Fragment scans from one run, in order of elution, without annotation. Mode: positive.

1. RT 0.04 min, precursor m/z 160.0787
strong (>30%): 113.9637
medium (5-30%): 56.9425 72.9371 75.0261 92.0526 97.9687 118.0318 127.9793 141.9586
weak (<5%): 55.9346 74.0420 74.9527 90.9477 114.9662 117.0709 131.9742 133.0649 136.0425

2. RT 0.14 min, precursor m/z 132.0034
strong (>30%): 72.9370 113.9635 115.9638
medium (5-30%): 73.0646 75.0259 78.9988 79.9965 88.0040 89.0018 90.9476 117.9593
weak (<5%): 73.9375 87.0437 95.0121 98.9613 105.0698 114.9652 127.9794

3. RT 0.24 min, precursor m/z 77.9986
strong (>30%): 63.9978
medium (5-30%): 61.0107 62.0185
weak (<5%): 52.4823 54.8844 56.9649 61.0760 62.9898 70.3082

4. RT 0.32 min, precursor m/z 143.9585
strong (>30%): 84.9595 103.9554
medium (5-30%): 61.0074 62.9291 70.0125 97.1013 104.0085 121.9659 122.0189 126.9715
weak (<5%): 55.0544 79.0175 83.0852 85.9453 98.0599 102.0127 107.0853 113.9636

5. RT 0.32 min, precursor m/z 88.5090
strong (>30%): 56.9647 61.0285 70.0648 72.0441

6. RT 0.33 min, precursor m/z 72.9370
strong (>30%): 55.0543 70.2625 72.9368

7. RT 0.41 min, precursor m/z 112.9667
strong (>30%): 72.9370
medium (5-30%): 67.0541
weak (<5%): 68.0493 71.9403 74.9524 79.0540 79.9965 89.0020 90.9257 90.9473 95.0858 96.0805

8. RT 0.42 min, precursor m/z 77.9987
strong (>30%): 61.0108 63.9979
weak (<5%): 50.2219 51.3145 51.5457 52.5232 56.8904 56.9648 62.0185 62.9899

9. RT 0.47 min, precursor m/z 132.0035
strong (>30%): 72.9370 113.9635
medium (5-30%): 78.9988 88.0041 90.9476 115.9638 117.9594
weak (<5%): 73.0646 73.9375 75.0260 79.9966 86.9526 87.0440 89.0019 98.9613 114.9664 127.9791

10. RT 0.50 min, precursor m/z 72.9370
strong (>30%): 50.9735 51.5226 55.0544 58.2264 59.2315 62.3942 62.5939

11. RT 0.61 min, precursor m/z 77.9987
strong (>30%): 61.0107 63.9978
medium (5-30%): 56.9649
weak (<5%): 51.8793 62.0185 62.3500 62.9899 63.6132 66.3712 67.2987

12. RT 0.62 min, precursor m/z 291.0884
strong (>30%): 157.0833 249.8855
medium (5-30%): 115.9591 146.9737 168.8667 174.9000 185.0254 189.0209 203.0365 205.0517 226.9240 245.0836
weak (<5%): 73.9581 184.9521 204.0889

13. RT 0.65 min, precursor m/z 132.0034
strong (>30%): 72.9370 113.9635
medium (5-30%): 88.0041 90.9475 115.9639 117.9593
weak (<5%): 73.0646 73.9375 75.0259 78.9988 79.9965 86.9527 87.0439 89.0018 98.9614 104.9630 114.9652 127.9791

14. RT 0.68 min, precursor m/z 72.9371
strong (>30%): 50.1754 55.0544 67.1858 67.3906 68.3940 72.9368

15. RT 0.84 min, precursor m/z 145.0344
strong (>30%): 84.9595 110.0085
medium (5-30%): 68.9821 82.0136 128.0190
weak (<5%): 56.9650 85.9628 86.9555 86.9925 100.0241 100.0755 102.9701 103.9554 104.0084 121.9658 122.0190 126.9716 142.0348

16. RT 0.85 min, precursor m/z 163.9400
strong (>30%): 82.0137
medium (5-30%): 84.9596 100.0242 145.0343
weak (<5%): 56.9651 83.0142 85.9629 86.9557 86.9638 89.0593 100.9908 105.0334 114.0399 118.9425 123.0400 127.0238 146.0359 146.9963

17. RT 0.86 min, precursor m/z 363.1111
strong (>30%): 214.9168
medium (5-30%): 84.9595 186.9229 198.9395 216.9506 230.8902 232.9279 279.0548
weak (<5%): 146.0358 158.9279 188.9164 215.9221 261.0424

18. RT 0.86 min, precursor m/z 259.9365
strong (>30%): 84.9595 173.0481 191.0586 199.9408 200.9368 218.9477 219.0535
medium (5-30%): 84.9960 129.0220 147.0325 198.9395 216.9503 217.9516 236.9584
weak (<5%): 56.9649 172.9419 219.8973 235.9622

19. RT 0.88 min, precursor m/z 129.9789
strong (>30%): 70.9797 71.9518 83.0141 84.0112 84.0807 84.9596 88.9524 111.0094 112.0061
medium (5-30%): 56.9650 69.9828 71.9402 75.0261 82.0135 88.9902 102.0218 112.9664 113.9636

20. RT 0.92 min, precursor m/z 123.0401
strong (>30%): 56.9650 61.0074 70.0125 79.0177
medium (5-30%): 68.9821 82.0136 86.9925
weak (<5%): 62.0053 69.9827 70.9804 77.0202 83.0141 86.0255 88.0230 100.0241

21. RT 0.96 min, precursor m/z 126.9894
strong (>30%): 68.9821 82.0136 84.9595 110.0085
medium (5-30%): 56.9650 86.9926 100.0241
weak (<5%): 66.0189 73.0121 85.9629 86.9554 87.0277 91.0226 96.0332 100.9907 101.0083 105.0383

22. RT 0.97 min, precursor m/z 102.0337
strong (>30%): 56.9650 61.0074 70.0125
medium (5-30%): 79.0177 84.9596
weak (<5%): 60.9578 63.0039 70.9804 72.0089 77.0203 82.0136 84.0113 86.0255 88.0230

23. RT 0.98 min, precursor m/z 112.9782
strong (>30%): 56.9650 60.9578 61.0075 63.0038 70.0125 72.0090 81.0141 84.9595
medium (5-30%): 58.9608 62.0052 71.0104 71.9399 71.9516 72.9369 73.0120 79.0176 82.0172 91.0224

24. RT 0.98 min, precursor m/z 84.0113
strong (>30%): 56.9649 63.0227 72.0277 84.0112
medium (5-30%): 54.0174 60.9953 82.0135
weak (<5%): 58.0661 59.9987 71.0290 76.0415

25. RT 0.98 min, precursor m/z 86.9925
strong (>30%): 56.9649
medium (5-30%): 61.0074 70.0125 79.0177
weak (<5%): 70.9803

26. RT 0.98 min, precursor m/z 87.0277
strong (>30%): 56.9650
medium (5-30%): 61.0074 70.0125 79.0177
weak (<5%): 70.9804

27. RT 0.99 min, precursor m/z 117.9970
strong (>30%): 82.0136
medium (5-30%): 56.9650 83.0142 100.0241
weak (<5%): 58.9609 58.9979 77.0202 101.0248 114.0398

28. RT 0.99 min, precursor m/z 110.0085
strong (>30%): 56.9650 61.0074 70.0125 79.0177
medium (5-30%): 77.0201
weak (<5%): 68.9820 70.9801 82.0138 86.0255 88.0227

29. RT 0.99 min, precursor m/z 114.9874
strong (>30%): 56.9650
medium (5-30%): 62.0239 70.9804 71.0290 82.0136
weak (<5%): 63.0227 69.0316 72.0278 78.0368 79.0355 83.0142 84.0112 97.9912 100.0242

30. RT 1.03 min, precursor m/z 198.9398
strong (>30%): 84.9595 98.9751 112.0062
medium (5-30%): 56.9648 69.0697 83.0143 110.0085 111.0095 112.9907 158.0122 158.9276
weak (<5%): 84.0111 88.9521 92.9493 125.9854 130.0165 162.9728 175.0437

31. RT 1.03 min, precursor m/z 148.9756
strong (>30%): 84.9595
medium (5-30%): 88.9524 96.0329 112.0060
weak (<5%): 56.9650 70.9796 71.9517 82.0173 84.0112 85.9629 87.0277 88.9900 105.0383 113.0089 130.0164 131.0188 132.0034 145.0169

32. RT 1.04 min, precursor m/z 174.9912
strong (>30%): 110.0085
medium (5-30%): 68.9821 82.0137 84.9596 88.9524 92.9495 98.9752 111.0094 112.0060 128.0190 129.0201 130.0164
weak (<5%): 56.9650 66.0189 83.0142 84.0112 86.9926 114.9875

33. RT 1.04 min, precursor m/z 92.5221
strong (>30%): 56.9650 60.9578 82.0136
medium (5-30%): 62.0239 63.0226 71.0290 72.0277 78.0367 83.0141 84.0112 84.9595
weak (<5%): 53.0188 58.9609 58.9979 63.0038 64.9546 70.9803 72.0090

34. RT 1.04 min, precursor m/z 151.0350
strong (>30%): 68.9821 82.0137 110.0085
medium (5-30%): 66.0189 83.0142 86.9926 100.0241 111.0094 114.9875 128.0191
weak (<5%): 69.9828 87.9933 115.9882 129.0202 132.9981

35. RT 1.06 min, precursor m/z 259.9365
strong (>30%): 84.9595 173.0482 199.9409 200.9369 217.9515 218.9476 219.0535
medium (5-30%): 129.0220 147.0324 172.9422 191.0587 198.9397 216.9501 218.9101 232.9632 235.9623 236.9586
weak (<5%): 171.9455

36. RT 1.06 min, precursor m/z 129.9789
strong (>30%): 69.9828 70.9797 71.9518 83.0142 84.0112 84.9596 88.9524 111.0094 112.0061
medium (5-30%): 56.9650 68.9821 71.9401 82.0136 84.0806 87.9933 88.9901 102.0218 112.9663

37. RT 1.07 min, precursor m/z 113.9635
strong (>30%): 62.0239 71.0290 82.0136
medium (5-30%): 53.0188 56.9650 60.9578 61.0074 63.0038 70.0126 72.0090 72.9370 73.0122 78.0368 83.0141 84.9596 91.0228 100.0242 104.9077

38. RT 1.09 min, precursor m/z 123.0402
strong (>30%): 56.9650 61.0074 70.0125 79.0177
medium (5-30%): 68.9821 82.0137 86.9926
weak (<5%): 69.9827 70.9805 77.0203 83.0142 86.0255 87.9931 88.0230 100.0241 101.0081 104.9076

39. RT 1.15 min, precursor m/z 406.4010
strong (>30%): 214.9172
medium (5-30%): 84.9596 158.9275 186.9224 198.9395 216.9156 216.9497 230.8907 232.9277
weak (<5%): 202.8948 215.9204 218.9105 218.9484 229.8934 246.9441 344.8749

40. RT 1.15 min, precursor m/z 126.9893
strong (>30%): 68.9821 82.0136 84.9596 110.0086
medium (5-30%): 56.9650 86.9926 100.0241
weak (<5%): 66.0189 73.0122 85.9630 86.9556 87.0278 91.0228 96.0333 100.9908 101.0083 105.0385 109.1010

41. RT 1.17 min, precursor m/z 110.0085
strong (>30%): 56.9650 61.0074 70.0126 79.0177
weak (<5%): 68.9819 70.9804 72.9370 77.0202 82.0136 88.0042 88.0226

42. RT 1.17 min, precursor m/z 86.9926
strong (>30%): 56.9650
medium (5-30%): 61.0074 70.0125 70.9803 79.0177
weak (<5%): 68.9821

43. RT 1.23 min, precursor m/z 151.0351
strong (>30%): 82.0136 110.0084
medium (5-30%): 68.9821 73.0647 86.9925 100.0242 111.0092 114.9874 119.0175 128.0187 132.9978
weak (<5%): 58.0653 66.0189 83.0142 89.0595 98.9752 101.0073 135.1013

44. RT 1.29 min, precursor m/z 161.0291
strong (>30%): 84.9595 113.9635
medium (5-30%): 72.9370 75.0260 92.0525 97.9686 99.9691 114.0911 118.0316 125.9860 133.0343 133.0646 141.9583 161.0291
weak (<5%): 56.9425 114.9652 115.0244 131.0014

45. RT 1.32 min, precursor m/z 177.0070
strong (>30%): 131.0014 149.0231
medium (5-30%): 56.9650 96.9608 98.9751 113.9634 114.9715 117.9346 128.9505 135.9450
weak (<5%): 75.0259 81.0335 85.0283 107.9501 111.0201 120.0806 141.9587 150.0264

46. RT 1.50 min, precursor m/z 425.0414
strong (>30%): 201.0240 229.0190 254.9979 273.0083
medium (5-30%): 85.0133 129.0394 139.0236 155.0188 157.0346 167.0193 173.0299 183.0135 185.0296 211.0084 230.0197 291.0202
weak (<5%): 175.0083 229.0419

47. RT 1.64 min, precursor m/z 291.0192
strong (>30%): 85.0133 129.0390 139.0239 155.0187 157.0105 157.0342 167.0191 183.0139 201.0244 229.0194
medium (5-30%): 103.0240 113.0082 129.0028 185.0296 208.9923 211.0085 254.9985

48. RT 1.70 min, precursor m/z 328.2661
strong (>30%): 75.0260 98.9841
medium (5-30%): 113.9639 117.0729 181.9901 215.9720 269.9474 286.2204
weak (<5%): 93.0363 114.9483 129.0177 132.9586 179.9781 192.9453 196.8027 197.9846 210.9540 304.2304

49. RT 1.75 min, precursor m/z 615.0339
strong (>30%): 98.9755 124.9909 168.9812 186.9912 205.0018 230.9809 248.9912
medium (5-30%): 127.0064 143.0016 185.0125 201.0868 211.0280 223.0143 239.9875 255.0158 267.0040 405.0017 545.4252

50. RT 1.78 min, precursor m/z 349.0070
strong (>30%): 124.9910 156.9805 172.9528 174.9915
medium (5-30%): 77.0227 116.9633 144.9586 153.0401 157.0835 181.0348 186.9915 190.9629 206.9598 208.9603 215.0158 216.9790 226.9639 288.2181

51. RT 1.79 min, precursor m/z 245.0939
strong (>30%): 156.9804 174.9913 181.0968 245.0919
medium (5-30%): 55.0125 67.9187 80.8705 84.0441 134.0445 153.0541 155.0695

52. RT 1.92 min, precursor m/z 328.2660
strong (>30%): 75.0260 98.9840 113.9635
medium (5-30%): 93.0365 117.0732 132.9579 158.9738 181.9893 197.9856 286.2201
weak (<5%): 114.8573 130.9793 155.9741 156.9602 184.9537 202.9633 215.9735 225.9794

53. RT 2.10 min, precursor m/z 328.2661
strong (>30%): 75.0259 98.9840
medium (5-30%): 93.0365 113.9636 117.0729 181.9893 286.2195 304.2291
weak (<5%): 56.9948 59.0523 76.0256 76.0297 132.9584 158.9736 177.8567 197.9846 269.9481

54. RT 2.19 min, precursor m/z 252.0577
strong (>30%): 120.0568 149.0234
medium (5-30%): 59.0492 105.0334 113.9637 121.0601 150.0266 152.0469 163.0755 169.9906 170.9080
weak (<5%): 72.9369 79.9049 95.0856 96.9499 99.9468 132.9408 146.9757

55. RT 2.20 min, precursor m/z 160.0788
strong (>30%): 113.9635 118.0317
medium (5-30%): 56.9424 72.9370 75.0260 92.0524 97.9686 127.9793 133.0646 136.0422 141.9584
weak (<5%): 74.0419 95.0854 100.0755 101.0596 114.0911 114.9662 131.9742

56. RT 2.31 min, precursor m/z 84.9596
strong (>30%): 56.9648 67.0540 84.9595
medium (5-30%): 56.0494 67.0166

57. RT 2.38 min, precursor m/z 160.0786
strong (>30%): 113.9636
medium (5-30%): 56.9424 72.9370 75.0260 92.0525 97.9687 118.0317 127.9792 133.0646 141.9585
weak (<5%): 74.0421 101.0597 101.9499 114.0913 114.9662 117.0703 131.9741 136.0423

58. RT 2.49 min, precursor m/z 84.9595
strong (>30%): 56.9649 67.0541 84.9595
medium (5-30%): 57.0337 67.0165

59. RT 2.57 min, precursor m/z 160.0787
strong (>30%): 113.9636
medium (5-30%): 56.9425 72.9371 75.0260 92.0525 97.9687 118.0318 127.9792 133.0648 141.9585
weak (<5%): 55.9344 74.0420 101.0595 101.9496 114.9657 117.0710 131.9744 136.0425

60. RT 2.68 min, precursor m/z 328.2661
strong (>30%): 75.0259 98.9840
medium (5-30%): 117.0728 286.2195
weak (<5%): 79.9512 93.0361

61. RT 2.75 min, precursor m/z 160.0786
strong (>30%): 113.9635
medium (5-30%): 56.9424 72.9370 75.0260 92.0524 97.9686 118.0317 127.9792 133.0646 141.9585
weak (<5%): 74.0419 90.9475 95.0852 101.0595 114.0913 114.9650 131.9742 136.0421

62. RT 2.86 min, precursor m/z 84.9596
strong (>30%): 56.9650 67.0165 67.0541 84.9595

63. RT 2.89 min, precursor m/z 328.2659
strong (>30%): 75.0260 98.9840
medium (5-30%): 93.0363 117.0731 246.8619 286.2197
weak (<5%): 66.0981 76.0254 89.0417 313.9879

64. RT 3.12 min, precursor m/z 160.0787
strong (>30%): 113.9636
medium (5-30%): 56.9424 72.9370 75.0260 92.0525 97.9687 118.0317 127.9792 133.0647 141.9584
weak (<5%): 72.0444 74.0420 96.9608 101.0596 114.9659 117.0702 131.9741 136.0421

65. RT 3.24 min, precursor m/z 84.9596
strong (>30%): 56.9647 67.0163 67.0540 84.9594
medium (5-30%): 57.0335

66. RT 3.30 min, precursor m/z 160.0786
strong (>30%): 113.9635 118.0316
medium (5-30%): 56.9424 72.9370 75.0259 92.0525 97.9686 127.9792 133.0646 136.0421 141.9583
weak (<5%): 74.0419 90.9474 101.0595 114.0910 114.9660 117.0702 131.9743

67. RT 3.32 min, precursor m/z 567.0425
strong (>30%): 180.9947 208.9894 220.9897 239.0004 248.9834 265.9871 266.9937
medium (5-30%): 107.0493 178.9797 190.9641 223.0048 231.9828 235.9771 247.9779 249.9918 309.0036 310.9865 325.0024

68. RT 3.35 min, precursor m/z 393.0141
strong (>30%): 180.9941 208.9892 290.0102
medium (5-30%): 107.0489 149.0230 150.0265 190.9784 252.9795 266.9945
weak (<5%): 113.9632 165.0000 167.9743 207.9924 215.9866 220.9892 238.9998 248.9840 285.0052

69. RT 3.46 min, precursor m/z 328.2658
strong (>30%): 75.0261 98.9841 180.9948 208.9893
medium (5-30%): 89.0413 93.0365 107.0491 117.0728 220.9897 238.9997 286.2192
weak (<5%): 89.0592 102.1404 178.9792 179.9866 190.9793 304.2309 306.8389

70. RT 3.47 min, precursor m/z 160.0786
strong (>30%): 113.9635 118.0317
medium (5-30%): 56.9424 72.9370 74.0420 75.0260 92.0525 97.9687 127.9793 133.0646 136.0424 141.9585
weak (<5%): 93.0364 95.0853 101.0595 114.0911 114.9639 117.0693

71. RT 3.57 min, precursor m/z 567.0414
strong (>30%): 180.9942 208.9893 239.0000 248.9838 265.9863 266.9946
medium (5-30%): 107.0490 178.9785 190.9635 220.9895 221.9974 223.0043 231.9814 249.9913 281.0106 285.0066 310.9830 324.9987

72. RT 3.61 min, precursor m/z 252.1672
strong (>30%): 120.0570 149.0237
medium (5-30%): 59.0491 105.0333 119.0492 121.0600 147.0440 152.0468 152.9484 163.0752
weak (<5%): 79.9393 79.9589 164.0784 179.8497

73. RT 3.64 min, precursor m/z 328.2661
strong (>30%): 75.0259 98.9839
medium (5-30%): 117.0727 180.9942 208.9899 286.2209
weak (<5%): 93.0365 107.0490 174.9899

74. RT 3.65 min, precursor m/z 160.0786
strong (>30%): 113.9634 118.0316
medium (5-30%): 56.9424 72.9370 75.0259 92.0524 97.9686 127.9791 133.0645 136.0422 141.9583
weak (<5%): 74.0418 90.9475 101.0593 114.0913 114.9648 117.0697 131.9740

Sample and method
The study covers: Aspergillaceae sp., Meruliaceae sp.
MS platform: Q Exactive Plus
Preparation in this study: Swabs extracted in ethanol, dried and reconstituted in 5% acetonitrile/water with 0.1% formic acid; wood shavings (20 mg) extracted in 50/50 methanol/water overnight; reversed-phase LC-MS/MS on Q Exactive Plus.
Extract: 50/50 methanol/water
Material: unwetted wood shavings
Dataset: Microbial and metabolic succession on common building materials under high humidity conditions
